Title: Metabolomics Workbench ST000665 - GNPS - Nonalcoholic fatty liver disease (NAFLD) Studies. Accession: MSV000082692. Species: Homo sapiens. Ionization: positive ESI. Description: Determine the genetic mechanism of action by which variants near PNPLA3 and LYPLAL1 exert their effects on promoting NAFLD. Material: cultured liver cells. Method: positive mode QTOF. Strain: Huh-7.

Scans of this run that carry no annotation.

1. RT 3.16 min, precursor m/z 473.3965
(473.3950 1000),
(195.0355 790),
(88.0756 597),
(279.0963 476),
(237.0807 245),
(116.9681 131),
(388.2319 120),
(413.2742 48),
(456.3210 30),
(301.1427 27),
(331.2255 26)

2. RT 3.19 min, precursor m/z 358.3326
(341.0925 1000),
(358.3348 579),
(296.3246 152),
(300.2885 151),
(256.9651 128),
(282.2766 127),
(152.0605 70),
(229.0451 62),
(282.2903 55),
(102.0924 47),
(265.0611 46),
(165.0721 40),
(60.0460 39),
(196.9155 38),
(254.2865 33),
(340.0051 30)

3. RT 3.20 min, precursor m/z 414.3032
(397.2774 1000),
(351.2701 968),
(373.2444 478),
(275.2609 324),
(227.1443 230),
(213.1239 130),
(232.9806 128),
(293.0042 121),
(294.0084 120),
(353.9445 103),
(269.1932 76),
(233.9888 74),
(329.2460 66),
(317.3084 65),
(379.2614 64),
(397.3233 60),
(273.1502 60),
(311.0196 58),
(369.3433 56),
(354.0347 55),
(303.2390 51),
(241.1201 49)

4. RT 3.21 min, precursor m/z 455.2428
(455.2475 1000),
(395.2440 198),
(321.2090 155),
(397.3356 72),
(261.1064 65),
(411.2903 54),
(339.2297 49),
(260.0728 36),
(411.2775 22),
(150.0288 20),
(149.0202 20),
(341.2307 18),
(143.1162 16),
(369.2424 13),
(261.1356 11)

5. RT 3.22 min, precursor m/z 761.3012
(761.3029 1000),
(427.0098 773),
(184.0712 238),
(445.0308 192),
(567.2708 169),
(324.9091 77),
(405.2950 60),
(701.5449 40),
(417.2394 39),
(324.8966 35),
(427.0711 34),
(417.2726 32),
(185.0715 32),
(701.5580 31),
(417.2870 29),
(567.2861 25),
(701.4197 25),
(417.1614 24),
(405.3236 24)

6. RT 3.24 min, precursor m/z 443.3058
(323.2265 1000),
(309.2110 321),
(383.2464 260),
(341.2367 224),
(327.2252 55),
(401.2591 33)

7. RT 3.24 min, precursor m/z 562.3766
(217.0177 1000),
(562.3787 970),
(218.0197 224),
(545.3464 192),
(149.0813 113),
(368.2815 90),
(517.3607 83),
(122.0712 65),
(502.2752 60),
(115.0234 55),
(263.1019 49),
(235.1070 46),
(545.3655 39),
(367.2939 38),
(526.1956 31)

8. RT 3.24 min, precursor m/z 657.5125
(373.2441 1000),
(657.5199 130),
(367.2874 121),
(373.2928 89),
(640.3199 43),
(391.2484 37),
(253.2076 36)

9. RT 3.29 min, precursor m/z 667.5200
(667.5176 1000),
(323.2274 244),
(309.2104 215),
(607.4999 210),
(327.2207 70),
(341.2359 56),
(383.2450 37),
(383.2646 18),
(324.2258 17),
(367.2789 11),
(526.4418 11),
(665.3718 11),
(563.2455 10),
(625.5285 9),
(563.2571 8),
(265.8850 8)

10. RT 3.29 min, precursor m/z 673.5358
(329.2443 1000),
(673.5412 645),
(367.2840 202),
(389.2656 90),
(613.5116 50),
(548.0176 38)

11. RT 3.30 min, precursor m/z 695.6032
(351.3094 1000),
(695.6042 258),
(411.0528 94),
(217.0181 63),
(635.4832 56),
(580.5484 39),
(350.3036 38)

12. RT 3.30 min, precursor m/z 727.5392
(667.5197 1000),
(443.2681 199),
(309.2104 155),
(323.2286 121),
(607.4982 101),
(383.2520 89),
(685.5303 49),
(327.2206 33)

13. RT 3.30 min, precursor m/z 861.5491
(861.5479 1000),
(577.2812 653),
(517.2584 483),
(503.2429 228),
(801.5345 105),
(325.0325 79),
(232.9855 46),
(765.4903 45),
(516.2347 45),
(535.2575 42),
(595.2766 37),
(843.5387 31),
(559.2638 29),
(843.5961 22),
(250.9935 22)

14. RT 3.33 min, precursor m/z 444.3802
(444.3799 1000),
(59.0627 774),
(100.1125 198),
(324.2309 133),
(310.2112 46),
(384.2569 43),
(311.2959 33),
(323.2279 30)

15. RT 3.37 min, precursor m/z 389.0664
(195.0361 1000),
(116.9679 296),
(371.0555 185),
(389.0645 66),
(134.9773 39)

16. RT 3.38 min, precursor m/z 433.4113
(100.1124 1000),
(195.0363 416),
(433.4142 410),
(239.0007 282),
(373.2422 181),
(373.2292 130),
(116.9694 116),
(389.2252 104),
(239.0849 86),
(83.0869 84),
(239.1053 74),
(341.2842 59),
(217.0165 58),
(238.0957 49),
(149.0222 48),
(389.2372 47),
(55.0570 38),
(134.9741 37),
(120.0985 35),
(177.1149 32),
(372.9973 31)

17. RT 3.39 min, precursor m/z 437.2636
(437.2626 1000),
(355.2568 465),
(59.0628 298),
(256.9635 221),
(195.0369 113),
(377.0121 80),
(314.9818 65),
(377.1989 65),
(317.0202 58),
(316.9893 52),
(274.9769 45),
(395.2160 43),
(323.1274 43),
(420.3310 39),
(243.1566 38),
(336.1801 35),
(377.0532 32),
(261.1001 31),
(392.2921 28),
(377.0807 27),
(376.8779 27),
(419.3474 22)

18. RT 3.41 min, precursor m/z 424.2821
(364.2171 1000),
(424.2770 478),
(149.0241 309),
(237.1501 298),
(239.1496 201),
(382.2299 148),
(323.2257 133),
(407.3289 107),
(195.0381 98),
(407.2485 95),
(407.3489 85),
(379.2100 85),
(349.2403 82),
(383.2443 68),
(279.1547 68),
(325.2928 63),
(383.2926 51),
(167.0333 39),
(310.1378 38),
(96.9932 37),
(261.1461 35),
(406.2523 35)

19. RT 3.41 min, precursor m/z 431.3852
(237.0829 1000),
(195.0364 683),
(431.3865 544),
(116.9673 217),
(371.2322 150),
(244.1918 66),
(134.9784 60),
(228.1949 57),
(349.2390 49),
(389.2276 44),
(175.1490 41),
(312.3045 36),
(173.1301 32)

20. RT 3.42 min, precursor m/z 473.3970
(195.0358 1000),
(473.3921 950),
(88.0761 695),
(353.2367 623),
(279.0946 461),
(237.0824 213),
(413.2667 171),
(116.9674 159),
(371.2531 104),
(279.1606 75),
(217.0144 55),
(134.9772 50),
(228.1979 41),
(70.0659 38),
(59.0619 36),
(455.2841 34),
(149.0246 33),
(390.9735 32),
(195.1308 30)

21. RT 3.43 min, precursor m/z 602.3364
(543.2691 1000),
(408.3109 847),
(195.0358 827),
(217.0179 498),
(221.1764 357),
(250.1792 351),
(544.2695 331),
(362.3049 188),
(232.9857 175),
(266.1833 112),
(116.9662 111),
(266.1662 98),
(455.2013 85),
(206.1473 72),
(220.1690 64),
(349.2512 51),
(250.1985 49),
(542.2535 48),
(423.1700 42),
(136.0478 36),
(415.2123 35),
(525.2181 31)

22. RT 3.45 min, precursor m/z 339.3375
(310.3113 1000),
(339.3334 395),
(158.9972 245),
(98.9744 126),
(282.2775 124),
(256.9657 105),
(296.3004 92),
(219.0163 90),
(116.9662 81),
(159.0351 75),
(195.0365 73),
(276.2077 67),
(279.0323 60),
(219.0544 53),
(101.1068 40),
(274.9847 37)

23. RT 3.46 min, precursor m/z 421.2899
(421.2846 1000),
(88.0757 342),
(195.0374 276),
(314.0080 217),
(169.0266 208),
(256.9972 201),
(326.0357 191),
(361.0538 127),
(338.9737 123),
(325.0406 105),
(198.9585 82),
(386.3503 82),
(257.0109 76),
(59.0625 75),
(313.2767 64),
(298.0112 58),
(258.8596 54),
(275.0089 53),
(339.2257 46),
(329.2917 45),
(116.9700 45),
(313.0006 44)

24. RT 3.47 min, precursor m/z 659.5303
(349.2417 1000),
(650.9632 146),
(574.3865 84),
(367.2502 69),
(133.0844 37),
(89.0585 35),
(177.1152 33),
(459.2820 33),
(642.4621 31),
(367.2635 30)

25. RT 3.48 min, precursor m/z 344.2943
(327.0771 1000),
(284.2951 366),
(327.2006 118),
(215.0279 109),
(233.0357 70),
(344.2974 59),
(251.0475 59),
(152.0642 53),
(327.2706 47),
(240.0146 45),
(227.1917 39),
(153.0659 38),
(133.0864 35),
(286.3073 34),
(229.1029 31)

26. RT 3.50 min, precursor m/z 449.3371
(449.3368 1000),
(59.0619 808),
(195.0344 355),
(388.9818 127),
(134.9773 122),
(431.0200 120),
(431.2490 80),
(337.2495 71),
(116.9652 70),
(197.0400 68),
(255.2078 62),
(431.0365 60),
(408.2761 59),
(100.1143 55),
(349.2530 54),
(255.0872 46),
(432.3282 40),
(267.9924 32),
(255.0162 31),
(255.1882 26)

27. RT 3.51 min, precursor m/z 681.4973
(681.4956 1000),
(672.9810 125),
(664.4515 106),
(621.2777 100),
(427.0136 66),
(177.1092 53),
(89.0598 43),
(621.1570 38),
(133.0854 34),
(621.1711 31),
(195.0334 29),
(492.3939 27),
(443.3077 26),
(628.2632 23),
(596.3287 23),
(377.8112 18),
(621.0487 15),
(605.4882 15),
(621.0288 13),
(646.4667 8),
(117.0877 7)

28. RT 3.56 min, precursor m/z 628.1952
(371.1019 1000),
(355.0699 893),
(628.1948 572),
(445.1245 274),
(281.0536 272),
(267.0015 232),
(223.0626 219),
(341.0167 194),
(611.1746 91),
(593.1500 82),
(297.0866 76),
(207.0332 65),
(268.9722 60),
(429.0955 59),
(429.0799 59),
(415.2588 35),
(237.0827 34)

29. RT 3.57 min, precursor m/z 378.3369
(279.0931 1000),
(378.3398 834),
(201.0480 153),
(361.3094 148),
(256.9684 132),
(343.3146 107),
(257.9714 73),
(100.1087 55)

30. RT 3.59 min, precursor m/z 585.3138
(195.0354 1000),
(585.3156 201),
(116.9669 118)

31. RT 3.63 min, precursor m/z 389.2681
(195.0364 1000),
(116.9682 312),
(371.0556 197),
(149.0234 143),
(134.9784 44),
(389.2696 34)

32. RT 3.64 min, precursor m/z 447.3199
(447.3209 1000),
(59.0626 906),
(195.0358 739),
(253.0896 442),
(389.0609 211),
(116.9684 150),
(371.0610 130),
(387.2565 97),
(149.0241 60),
(341.0210 47),
(267.1571 43),
(299.0444 42),
(386.9568 42),
(134.9752 41),
(387.0382 32),
(429.0973 31),
(282.9763 27)

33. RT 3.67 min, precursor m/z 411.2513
(217.0179 1000),
(411.2506 763),
(149.0237 61),
(150.0264 37),
(293.0045 37),
(301.1402 31),
(232.9825 31)

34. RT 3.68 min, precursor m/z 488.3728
(488.3722 1000),
(100.1128 506),
(453.3539 105),
(195.0365 98),
(471.3359 58),
(83.0872 47),
(323.2192 39),
(471.2998 39),
(116.9702 34),
(435.2419 30),
(389.3071 30),
(389.2661 28),
(371.0554 25),
(55.0584 24),
(149.0224 22),
(389.0718 21),
(311.2609 20),
(447.3460 19),
(408.3722 18),
(385.3497 18),
(339.2896 17),
(311.1812 16)

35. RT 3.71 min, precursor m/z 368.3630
(59.0621 1000),
(149.0221 119),
(351.2371 111),
(309.2802 106),
(307.9802 106),
(333.2110 69),
(195.0322 62),
(145.0994 56),
(146.1055 52),
(100.1139 52),
(351.3368 44),
(159.1153 43),
(351.2756 36),
(351.2892 36)

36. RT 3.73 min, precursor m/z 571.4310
(195.0359 1000),
(571.4318 969),
(562.9158 205),
(177.1122 113),
(116.9664 101),
(133.0854 99),
(372.2305 67),
(89.0596 63),
(381.2910 58),
(413.2721 49),
(569.5927 36),
(511.1930 34),
(371.2292 33),
(407.3122 30)

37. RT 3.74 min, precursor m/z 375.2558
(375.2574 1000),
(314.9866 773),
(214.1857 182),
(217.0236 92),
(266.2579 68),
(284.2645 35),
(195.0324 29),
(181.1810 28),
(59.0713 24)

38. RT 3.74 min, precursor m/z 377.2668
(342.3083 1000),
(149.0229 813),
(360.3183 518),
(256.9641 433),
(268.2740 186),
(167.0325 164),
(279.1592 129),
(267.2659 83),
(195.0393 68),
(71.0858 59),
(286.2819 43),
(341.3109 39),
(95.0840 34),
(57.0721 31),
(359.3026 31),
(274.9738 30)

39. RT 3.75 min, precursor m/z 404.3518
(404.3469 1000),
(283.2607 300),
(369.3013 170),
(369.2866 76),
(387.3323 58),
(283.2838 50),
(229.1549 45),
(369.3266 38),
(91.0718 37),
(109.0989 31),
(207.0336 28),
(87.0470 18),
(195.0334 14),
(59.0683 11)

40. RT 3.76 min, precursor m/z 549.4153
(549.4203 1000),
(540.9039 307),
(355.3750 166),
(532.4042 121),
(133.0859 107),
(177.1111 68),
(195.0338 47),
(221.1537 47),
(89.0618 44),
(489.2643 39),
(128.9503 36),
(547.6943 33),
(454.3741 30),
(429.0218 29),
(177.1290 25),
(386.3523 23),
(433.3240 15),
(414.7511 14),
(406.2471 14),
(59.0599 13),
(57.0715 13),
(355.2508 13)

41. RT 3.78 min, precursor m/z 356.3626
(356.3575 1000),
(59.0631 866),
(338.3779 521),
(338.3499 340),
(339.3186 318),
(293.1709 211),
(339.3272 204),
(253.1396 157),
(321.2692 132),
(177.0888 98),
(236.9765 76),
(100.0843 74),
(88.0899 69),
(57.0722 56),
(88.0786 46),
(321.2465 44)

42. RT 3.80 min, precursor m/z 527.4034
(527.4062 1000),
(328.2277 244),
(89.0603 183),
(327.2087 168),
(133.0858 155),
(517.2276 153),
(406.9471 136),
(510.3671 114),
(253.2907 107),
(177.1135 101),
(384.2440 99),
(392.7466 67),
(518.8777 58),
(59.0638 52),
(525.7118 39),
(243.1396 26),
(155.1011 21)

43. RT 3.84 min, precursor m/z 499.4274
(499.4226 1000),
(59.0624 448),
(373.9739 265),
(345.9372 240),
(400.2680 173),
(422.2683 156),
(464.1151 146),
(372.9656 98),
(400.2412 84),
(458.3444 72),
(232.9846 64),
(439.2445 53),
(401.2202 51),
(373.9475 49),
(328.2881 46),
(195.0416 35),
(324.2266 30),
(321.2120 30),
(116.9647 27),
(481.3682 19),
(111.0942 18),
(365.2110 16)

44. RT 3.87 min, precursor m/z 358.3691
(358.3683 1000),
(341.0944 331),
(340.3548 54),
(313.3298 46),
(256.9656 40),
(265.0601 19),
(229.0394 18),
(312.3237 16),
(165.0740 16),
(106.0871 11),
(215.0240 11),
(88.0768 10)

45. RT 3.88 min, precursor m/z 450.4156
(347.3170 1000),
(195.0356 572),
(450.4137 541),
(433.3894 385),
(256.3044 234),
(59.0634 195),
(116.9685 120),
(151.0989 118),
(433.2656 89),
(134.9774 83),
(281.0633 71),
(341.0601 58),
(329.3126 40),
(267.0367 39),
(133.0880 36),
(89.0614 36),
(348.2309 35),
(347.2729 35),
(433.3280 33),
(100.1117 32)

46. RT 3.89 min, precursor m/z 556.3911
(556.3896 1000),
(270.3150 497),
(373.1063 266),
(371.2436 251),
(401.2245 231),
(539.4265 220),
(357.0747 218),
(457.2962 181),
(371.1158 86),
(355.0563 84),
(177.1057 83),
(539.1397 83),
(371.1049 69),
(371.2145 69),
(100.1136 65),
(457.2812 63),
(195.0303 62),
(355.0729 61),
(521.3938 61),
(496.1040 59),
(207.0315 51),
(358.3229 50)

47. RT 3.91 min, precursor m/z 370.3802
(59.0626 1000),
(370.3782 845),
(312.3300 243),
(311.2955 56),
(353.3539 54),
(88.0785 40),
(353.3368 38),
(227.1259 34)

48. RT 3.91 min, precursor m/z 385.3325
(367.3283 1000),
(385.3369 773),
(312.3314 273),
(293.2801 180),
(159.1163 132),
(275.2729 128),
(59.0622 123),
(119.0822 96),
(311.2993 88),
(199.1496 78),
(95.0843 75),
(121.1010 73),
(176.1573 59),
(109.1026 58),
(179.1738 44),
(324.3233 40),
(83.0882 30)

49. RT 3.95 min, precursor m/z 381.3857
(381.3809 1000),
(348.3352 260),
(260.9563 210),
(320.9895 197),
(172.9438 155),
(321.2038 145),
(321.0098 132),
(260.9706 119),
(336.3249 108),
(214.9878 108),
(239.0033 91),
(363.2906 84),
(363.3108 84),
(196.1337 82),
(216.9863 65),
(321.2248 53),
(270.3194 48),
(98.9746 44),
(116.9678 16),
(59.0594 11)

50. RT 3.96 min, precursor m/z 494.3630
(494.3659 1000),
(322.3535 278),
(340.3555 193),
(476.3464 128),
(434.2860 104),
(451.3074 87),
(340.3795 65),
(492.7823 52),
(435.3002 49),
(374.2636 34),
(155.0104 29),
(477.3960 26),
(434.2985 24),
(420.3167 24),
(374.2727 23),
(420.3350 18),
(59.0653 18),
(116.9670 13)

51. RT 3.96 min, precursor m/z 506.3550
(195.0372 1000),
(116.9664 219),
(506.3499 192),
(312.3224 73),
(471.2500 39),
(312.3631 31)

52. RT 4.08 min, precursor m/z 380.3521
(380.3510 1000),
(363.3117 293),
(251.0494 191),
(363.2048 157),
(149.0223 134),
(195.1205 119),
(100.1137 102),
(215.9638 85),
(260.9568 80),
(150.0301 74),
(127.1144 66),
(321.2079 59),
(98.9778 49),
(215.0253 48),
(177.1066 44),
(259.9386 40),
(123.1290 36),
(89.0602 31),
(280.0919 28),
(260.0126 27),
(250.0732 26),
(57.0749 25)

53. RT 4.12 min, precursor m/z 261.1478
(98.9766 1000),
(99.9798 415),
(160.0390 360),
(158.9979 267),
(159.0322 218),
(141.0060 204),
(160.0004 200),
(140.0043 182),
(261.1442 140),
(177.0053 77),
(201.0669 55),
(101.9594 39)

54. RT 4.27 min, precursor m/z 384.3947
(59.0629 1000),
(384.3954 941),
(326.3432 398),
(85.0657 169),
(367.3544 61),
(367.2677 58),
(366.3791 56),
(366.3330 53),
(288.9329 53),
(325.3183 52),
(339.3478 40),
(175.1342 40),
(367.3236 34),
(100.1144 33),
(324.3593 31)

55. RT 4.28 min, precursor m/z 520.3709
(195.0361 1000),
(520.3709 408),
(116.9678 147),
(326.3423 47),
(503.3139 45),
(421.3881 39)

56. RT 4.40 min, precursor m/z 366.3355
(366.3381 1000),
(279.0953 295),
(348.3234 274),
(296.3292 161),
(349.3067 109),
(338.3448 95),
(195.0346 70),
(100.1120 61),
(110.0599 60),
(349.2845 47),
(102.0932 39),
(323.3036 30),
(195.1221 23),
(219.0693 16),
(201.0423 16),
(88.0732 10),
(313.2525 10),
(278.2113 9)

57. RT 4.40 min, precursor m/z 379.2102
(214.9522 1000),
(280.0927 928),
(149.0241 609),
(279.0869 503),
(256.9638 390),
(280.1142 280),
(345.3348 260),
(217.0179 226),
(258.9644 225),
(143.1173 200),
(195.0358 156),
(334.3130 153),
(318.9352 150),
(362.3465 133),
(219.9381 124),
(195.0945 117),
(101.0573 112),
(300.8861 97),
(100.1121 84),
(55.0556 62),
(318.8603 50),
(256.9956 45)

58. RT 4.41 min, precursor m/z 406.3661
(406.3695 1000),
(389.1152 219),
(364.2000 212),
(223.0659 182),
(149.0399 158),
(195.0383 155),
(149.0219 83),
(313.1526 65),
(212.1262 54),
(100.1174 49),
(71.0877 31),
(94.0646 24),
(343.3091 23),
(293.2010 21),
(207.0326 18)

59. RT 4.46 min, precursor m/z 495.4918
(495.4869 1000),
(477.4801 317),
(413.2657 268),
(377.2690 193),
(349.3310 122),
(59.0619 101),
(301.1374 87),
(478.4691 83),
(348.3265 81),
(477.4608 62),
(415.2963 55),
(195.0376 55),
(408.3823 55),
(217.0169 48),
(477.3673 47),
(435.2257 45),
(435.3465 45),
(395.2922 43),
(460.4233 35),
(460.4505 35),
(435.3185 34),
(303.1997 28)

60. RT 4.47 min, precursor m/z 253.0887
(195.0359 1000),
(116.9681 719),
(59.0626 414),
(253.0874 97),
(134.9775 52),
(88.9361 31)

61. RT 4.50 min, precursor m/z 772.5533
(772.5517 1000),
(184.0733 176),
(754.5368 167),
(631.4925 42),
(754.4969 24),
(613.4816 21),
(86.0956 6),
(712.4437 6)

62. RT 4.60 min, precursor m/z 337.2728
(279.0948 1000),
(337.2682 518),
(201.0492 360),
(195.0356 276),
(277.0230 188),
(256.9677 181),
(143.1234 135),
(126.0957 127),
(216.9514 125),
(116.9724 122),
(59.0634 108),
(149.1396 34)

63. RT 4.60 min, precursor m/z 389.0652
(195.0367 1000),
(116.9680 330),
(371.0541 210),
(389.0660 56),
(134.9781 42)
